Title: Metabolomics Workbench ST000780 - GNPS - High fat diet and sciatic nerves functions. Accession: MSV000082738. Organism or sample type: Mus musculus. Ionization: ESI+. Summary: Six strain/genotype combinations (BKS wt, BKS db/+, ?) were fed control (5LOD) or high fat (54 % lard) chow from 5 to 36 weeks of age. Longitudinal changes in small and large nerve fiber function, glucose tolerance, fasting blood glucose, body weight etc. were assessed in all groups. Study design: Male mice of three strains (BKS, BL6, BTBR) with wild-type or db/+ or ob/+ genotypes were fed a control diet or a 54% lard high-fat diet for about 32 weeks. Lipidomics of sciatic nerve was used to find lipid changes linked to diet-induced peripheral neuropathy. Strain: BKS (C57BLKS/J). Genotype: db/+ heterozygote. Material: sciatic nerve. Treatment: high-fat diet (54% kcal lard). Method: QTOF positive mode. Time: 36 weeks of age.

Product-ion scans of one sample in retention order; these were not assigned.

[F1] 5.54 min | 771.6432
263.256   75
264.271   194
474.466   108
492.473   517
510.493   69
586.527   67
591.551   249
654.528   1000
672.536   562
753.606   526

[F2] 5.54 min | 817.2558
59.064   116
184.077   34
195.036   57
623.476   38
637.605   60
655.606   55
710.596   104
799.618   31
799.654   43
817.253   1000

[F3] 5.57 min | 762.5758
184.073   227
308.294   31
577.511   112
704.519   1000
762.572   313

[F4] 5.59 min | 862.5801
585.521   1000
586.572   33
602.519   57
677.548   637
710.590   62
804.552   149
828.559   34
845.550   274

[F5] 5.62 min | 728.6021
184.073   1000
264.268   203
313.272   33
530.524   72
548.537   216
599.499   322
710.586   591

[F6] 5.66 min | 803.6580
184.074   291
509.490   16
527.493   15
608.461   25
609.465   119
704.516   208
706.587   13
745.568   12
785.667   17
803.661   1000

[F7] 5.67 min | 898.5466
184.073   135
704.521   1000
898.549   276

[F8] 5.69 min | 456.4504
59.063   776
232.985   63
292.031   71
344.951   170
368.246   64
368.297   236
438.392   157
439.364   253
439.398   70
456.449   1000

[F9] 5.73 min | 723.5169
184.074   1000
185.075   189
186.077   197
282.271   92
551.503   957
582.514   228
597.491   253
625.496   82
705.552   87
706.523   87

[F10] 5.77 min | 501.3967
117.037   268
199.114   47
341.302   372
375.975   68
409.340   38
409.352   123
427.363   56
483.385   1000
484.406   34
501.398   30

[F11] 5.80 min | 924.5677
184.073   114
730.536   1000
924.562   261

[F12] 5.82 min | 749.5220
184.073   187
185.076   41
339.291   31
564.509   58
577.519   1000

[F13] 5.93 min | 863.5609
520.507   37
521.510   95
603.532   973
621.602   61
677.547   74
678.552   782
783.656   46
805.553   229
845.614   168
863.564   1000

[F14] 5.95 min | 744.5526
184.073   155
601.516   1000
727.522   95
744.547   816

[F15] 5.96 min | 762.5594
184.073   152
577.516   1000
621.485   169
621.538   88
703.572   33
704.575   476

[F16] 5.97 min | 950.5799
184.073   105
756.549   1000
950.575   306

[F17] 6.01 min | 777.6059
591.534   114
592.537   1000

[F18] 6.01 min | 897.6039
184.074   198
703.573   1000
897.601   191

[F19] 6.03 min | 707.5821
125.000   48
184.074   1000
185.077   341
186.078   38
705.265   54

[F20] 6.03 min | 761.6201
184.073   702
185.076   55
576.502   78
604.533   87
620.530   109
703.572   1000
744.606   32

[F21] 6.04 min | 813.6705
341.305   61
342.308   56
627.532   112
628.536   1000

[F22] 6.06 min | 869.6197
264.268   53
574.554   193
592.560   350
754.616   1000
772.628   288
834.575   41
852.585   271

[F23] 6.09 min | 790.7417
369.352   1000
404.389   308
603.532   56
604.537   71
605.541   412
649.511   33

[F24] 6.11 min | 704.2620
184.074   1000
185.076   172
686.565   33

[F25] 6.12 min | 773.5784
336.289   146
337.294   157
339.290   1000
340.293   985
434.264   68
435.272   80
507.292   63
588.543   191
738.621   52
756.631   49

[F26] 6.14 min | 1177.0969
369.350   967
386.377   47
404.387   1000
790.738   437

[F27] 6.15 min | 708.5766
125.000   50
184.073   1000
185.076   521
186.078   271
706.272   74

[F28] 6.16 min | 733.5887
125.000   40
184.073   1000
185.076   267
731.204   57

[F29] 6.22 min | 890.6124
606.556   94
613.554   1000
628.599   94
630.606   138
705.579   154
790.653   272
792.661   982
810.664   248
873.585   357
890.609   640

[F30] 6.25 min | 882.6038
605.549   1000
865.571   133
882.599   206

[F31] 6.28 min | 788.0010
184.073   61
603.532   1000
769.649   32

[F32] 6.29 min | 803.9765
184.072   1000
400.359   283
520.297   282
587.539   223
605.541   366
605.592   187
618.557   488
745.545   261
782.574   237
783.564   336

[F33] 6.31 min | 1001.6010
184.073   75
806.565   127
807.567   1000
1001.599   272

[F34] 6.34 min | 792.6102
605.548   207
606.552   282
607.553   1000

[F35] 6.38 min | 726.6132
250.253   35
262.253   373
280.263   50
528.512   164
530.529   31
546.523   525
564.533   79
708.575   1000

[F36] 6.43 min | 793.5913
605.549   39
606.552   372
607.556   292
608.559   1000
652.528   132

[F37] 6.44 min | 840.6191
184.074   85
655.565   630
699.534   1000
782.568   599

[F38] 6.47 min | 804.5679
184.073   62
576.503   25
605.547   831
619.562   120
621.481   56
745.470   53
746.567   77
804.563   1000

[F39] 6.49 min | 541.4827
85.026   34
133.083   86
285.247   239
313.268   675
313.296   98
482.421   122
523.465   1000
523.502   106
523.523   340
523.541   191

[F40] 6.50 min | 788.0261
124.999   41
184.073   1000
185.077   324
186.077   233
187.078   49
603.535   753
608.571   38

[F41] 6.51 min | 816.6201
184.073   111
631.564   1000
675.533   310
758.568   756

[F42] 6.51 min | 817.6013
184.073   108
631.563   104
632.567   1000
676.536   335
758.565   62
759.570   706

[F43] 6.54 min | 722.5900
184.072   651
185.075   201
285.241   321
286.245   299
313.273   347
314.277   339
523.470   228
524.471   409
525.475   1000
543.487   277

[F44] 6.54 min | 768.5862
339.288   37
340.292   64
341.294   37
625.516   108
626.520   162
627.522   1000

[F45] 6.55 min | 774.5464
184.073   34
338.304   138
339.288   708
387.288   165
388.260   66
436.281   52
506.287   34
589.553   85
633.517   75
774.556   1000

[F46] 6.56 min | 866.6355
184.072   93
626.523   39
681.579   1000
725.543   33
767.538   52
808.584   764

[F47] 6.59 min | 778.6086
184.073   280
262.254   136
580.544   71
593.539   55
598.557   222
605.548   181
625.520   76
637.516   1000
720.560   480
760.607   520

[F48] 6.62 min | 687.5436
59.062   47
285.249   20
311.259   20
499.427   158
546.494   46
611.480   119
629.477   24
629.507   19
685.400   21
687.539   1000

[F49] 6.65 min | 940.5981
184.073   100
628.601   63
646.610   100
746.566   1000
808.662   577
826.673   210
906.630   275
923.664   32
940.593   307

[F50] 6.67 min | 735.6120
125.000   34
184.074   1000
185.076   255
733.214   50

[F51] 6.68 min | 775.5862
184.073   117
338.305   163
339.290   1000
340.293   810
385.273   426
386.277   476
390.275   217
391.280   178
590.559   145
634.527   274

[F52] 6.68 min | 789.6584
184.073   264
604.537   146
731.603   1000

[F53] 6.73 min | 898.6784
264.268   61
586.588   65
604.600   209
622.612   46
766.652   1000
784.662   394
864.618   670

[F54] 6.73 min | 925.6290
264.268   35
613.607   64
630.617   35
631.620   177
649.630   44
792.667   47
793.672   1000
811.682   390
891.638   648
908.659   38

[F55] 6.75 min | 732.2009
184.074   1000
185.076   113
591.524   40

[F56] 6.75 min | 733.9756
125.000   34
184.074   1000
185.077   33
732.209   31

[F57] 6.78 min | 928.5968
184.072   150
668.644   43
734.567   1000
760.590   66
794.675   155
796.676   194
812.690   40
814.691   120
894.640   162
928.595   321

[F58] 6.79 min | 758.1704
184.073   1000
185.077   69
339.285   35
736.570   38

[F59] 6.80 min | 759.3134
184.073   1000
185.076   151
186.079   37
340.294   42
599.490   41
605.545   41
727.541   60
734.564   50
735.556   41
756.549   39

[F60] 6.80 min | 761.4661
86.098   51
125.000   112
184.073   1000
184.852   54
184.866   30
184.963   66
185.075   371
497.342   54
578.518   32
759.147   207

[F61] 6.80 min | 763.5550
125.000   32
184.073   1000
185.076   496
186.078   367
187.081   54
761.141   62

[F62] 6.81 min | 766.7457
184.074   125
185.077   39
186.076   45
339.289   72
625.517   1000

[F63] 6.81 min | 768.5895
184.074   327
627.534   446
760.582   1000
768.582   878

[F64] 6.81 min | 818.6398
184.073   162
633.577   58
677.549   102
760.585   1000
818.638   113

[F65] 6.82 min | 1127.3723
184.073   103
733.622   33
734.567   541
760.582   1000
761.596   113

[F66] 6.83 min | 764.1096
125.000   42
184.074   1000
185.077   412
186.078   320
187.080   46
760.582   30

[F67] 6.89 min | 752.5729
361.274   429
362.277   738
363.280   466
388.292   91
390.276   308
391.280   471
392.282   270
610.524   81
611.533   1000
734.538   75

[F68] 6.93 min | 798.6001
184.074   125
264.269   79
337.274   71
339.290   70
601.517   178
618.613   116
619.526   120
760.580   50
780.660   315
798.599   1000

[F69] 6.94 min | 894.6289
616.607   52
632.635   59
634.627   102
650.647   77
652.653   146
709.610   1000
796.668   157
814.708   124
836.606   185
894.624   838

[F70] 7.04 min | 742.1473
184.073   77
264.268   238
278.285   133
341.304   86
544.542   175
562.552   516
580.555   95
601.511   241
627.534   217
724.605   1000

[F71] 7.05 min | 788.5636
125.000   33
184.073   1000
185.077   390
186.078   152
603.533   42
786.074   65

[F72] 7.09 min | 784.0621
184.074   1000
185.080   78
262.252   177
577.515   99
586.546   113
586.565   133
604.555   212
604.577   120
766.613   796
781.614   74

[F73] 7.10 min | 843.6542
603.529   1000
658.582   317
659.596   118
740.449   66
744.549   809
783.498   365
785.586   70
808.656   182
826.666   77
843.647   425

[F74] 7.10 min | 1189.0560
993.647   99
1050.191   104
1087.670   98
1120.356   375
1120.695   383
1173.264   134
1177.710   131
1178.041   100
1183.383   990
1183.717   1000

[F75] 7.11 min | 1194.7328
289.150   109
1050.188   118
1120.360   401
1120.694   404
1173.260   145
1177.711   116
1183.385   1000
1183.720   811
1184.054   109
1189.060   106

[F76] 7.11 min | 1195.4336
289.150   90
1088.002   105
1120.691   135
1121.027   411
1121.360   180
1178.377   124
1183.715   239
1184.051   1000
1184.386   375
1189.726   132

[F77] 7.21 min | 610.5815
252.268   98
264.269   467
312.261   90
338.278   96
562.555   111
574.554   369
575.493   342
592.565   1000
593.501   93
610.579   405

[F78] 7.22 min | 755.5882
252.268   68
264.268   436
265.271   317
563.558   127
574.555   198
575.559   1000
577.574   178
592.563   60
593.567   383
614.554   68

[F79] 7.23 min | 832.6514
184.073   145
647.596   1000
774.598   919

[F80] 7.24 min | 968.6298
184.072   104
774.599   1000
968.623   315

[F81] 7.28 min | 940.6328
184.073   105
746.603   1000
940.630   216

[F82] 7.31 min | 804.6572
184.074   158
746.602   1000
804.651   190

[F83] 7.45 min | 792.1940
184.073   1000
185.076   446
186.077   309
594.578   368
595.583   200
612.587   631
613.593   395
774.642   379
775.643   323
789.616   60

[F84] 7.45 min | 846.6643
184.073   34
661.608   1000
788.613   267

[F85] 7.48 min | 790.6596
125.000   58
184.073   1000
185.076   529
186.077   254
605.546   99
788.082   130

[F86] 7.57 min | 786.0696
125.000   32
184.073   1000
264.267   92
576.567   38
588.568   238
605.603   90
606.579   224
623.613   88
767.645   117
768.631   648

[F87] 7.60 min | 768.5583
164.008   24
264.270   55
576.569   21
588.566   128
590.586   26
605.543   26
606.577   53
627.536   268
725.504   71
768.556   1000

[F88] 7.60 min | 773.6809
184.073   1000
631.562   96
632.567   949
755.634   111
771.172   45

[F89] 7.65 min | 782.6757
262.253   256
584.574   151
602.585   511
620.592   76
641.576   53
764.637   1000

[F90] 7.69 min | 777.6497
184.074   220
313.274   336
314.278   225
341.304   292
342.308   278
579.535   202
580.536   1000
597.543   54
598.546   256
760.628   72

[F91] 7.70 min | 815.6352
125.001   36
184.074   1000
185.077   361
186.078   101
797.662   57
813.037   81

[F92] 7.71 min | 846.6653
184.074   78
649.629   31
661.609   1000
667.641   84
788.613   651
829.693   77

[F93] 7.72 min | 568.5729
266.284   67
284.294   188
302.305   40
532.539   37
550.554   1000

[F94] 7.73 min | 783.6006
264.268   370
265.272   243
391.311   66
591.587   156
602.585   187
603.588   1000
605.603   189
621.599   350
642.581   69
765.638   145

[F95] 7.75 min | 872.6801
687.626   1000
814.630   209

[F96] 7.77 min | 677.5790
59.063   1000
246.231   73
378.261   48
379.285   542
380.285   555
380.297   123
381.297   48
600.499   697
660.523   367
675.434   64

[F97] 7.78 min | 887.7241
264.267   73
602.584   253
620.596   328
638.599   34
675.627   49
702.643   191
782.647   1000
788.613   54
800.657   253
887.718   857

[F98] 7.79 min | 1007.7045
184.073   131
813.680   1000
1007.703   203

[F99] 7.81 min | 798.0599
184.074   53
262.253   256
263.257   151
264.272   72
599.599   132
616.602   69
617.606   404
657.577   92
779.657   1000
780.660   122

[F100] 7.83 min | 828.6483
184.074   59
264.269   81
265.272   66
618.611   50
628.600   57
629.606   86
630.608   259
647.616   88
648.619   301
810.671   1000

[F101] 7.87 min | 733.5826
339.289   157
340.293   324
341.296   303
342.299   134
392.292   67
393.296   148
394.298   159
395.300   74
592.567   267
733.581   1000

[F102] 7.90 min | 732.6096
339.289   667
340.293   1000
341.296   640
392.292   326
393.296   529
394.298   336
464.301   75
590.556   94
591.564   913
714.567   82

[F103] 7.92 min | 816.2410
125.000   35
184.073   1000
185.076   261
186.078   116
797.676   43

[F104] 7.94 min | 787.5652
125.000   67
184.073   1000
184.962   34
264.268   45
265.272   48
605.603   40
606.606   45
607.609   88
769.660   498
785.139   96

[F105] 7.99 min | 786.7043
264.268   147
265.272   147
266.275   54
587.591   44
588.597   128
604.600   62
605.604   138
606.607   416
624.620   74
768.657   1000

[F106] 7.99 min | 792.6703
184.073   49
185.076   15
252.267   18
264.268   177
282.279   18
600.607   14
612.606   111
614.620   33
630.615   55
792.664   1000

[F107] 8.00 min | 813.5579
125.000   84
184.073   1000
184.851   45
184.963   74
264.268   46
265.271   43
632.623   48
633.624   97
795.672   580
811.073   124

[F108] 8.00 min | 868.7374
59.063   33
184.073   13
264.268   23
612.604   27
630.616   109
648.628   15
792.668   241
810.677   62
865.942   8
868.729   1000

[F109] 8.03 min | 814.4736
184.074   398
185.077   111
252.269   61
264.268   203
604.602   173
616.600   581
618.617   128
634.610   838
652.625   117
796.661   1000

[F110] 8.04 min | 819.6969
184.074   512
185.077   213
186.078   154
604.603   38
622.613   489
634.588   40
640.623   1000
801.684   31
802.675   733

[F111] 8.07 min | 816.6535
125.000   41
184.073   424
184.962   29
185.075   107
618.606   56
635.613   21
636.617   63
798.669   206
814.045   76
816.653   1000

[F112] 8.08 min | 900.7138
184.072   107
715.654   209
842.657   1000

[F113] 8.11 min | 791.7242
184.073   1000
185.076   328
186.078   125
606.553   72
789.146   32

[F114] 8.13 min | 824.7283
264.269   175
278.284   87
626.621   173
628.635   32
644.632   533
662.642   75
683.593   91
806.682   1000

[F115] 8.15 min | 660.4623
85.109   59
250.249   51
262.253   220
264.266   151
276.267   146
290.282   240
595.373   39
642.619   1000
643.580   447
660.462   123

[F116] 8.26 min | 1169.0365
337.273   122
339.290   39
341.305   164
419.352   63
475.414   159
548.502   232
603.532   481
621.538   77
638.569   1000
1169.023   65

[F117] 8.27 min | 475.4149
107.051   338
149.059   665
163.114   112
167.072   334
419.356   1000

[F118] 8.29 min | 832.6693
184.073   86
265.272   72
632.623   125
633.628   101
634.630   154
650.633   115
651.636   118
652.638   205
689.641   139
814.692   1000
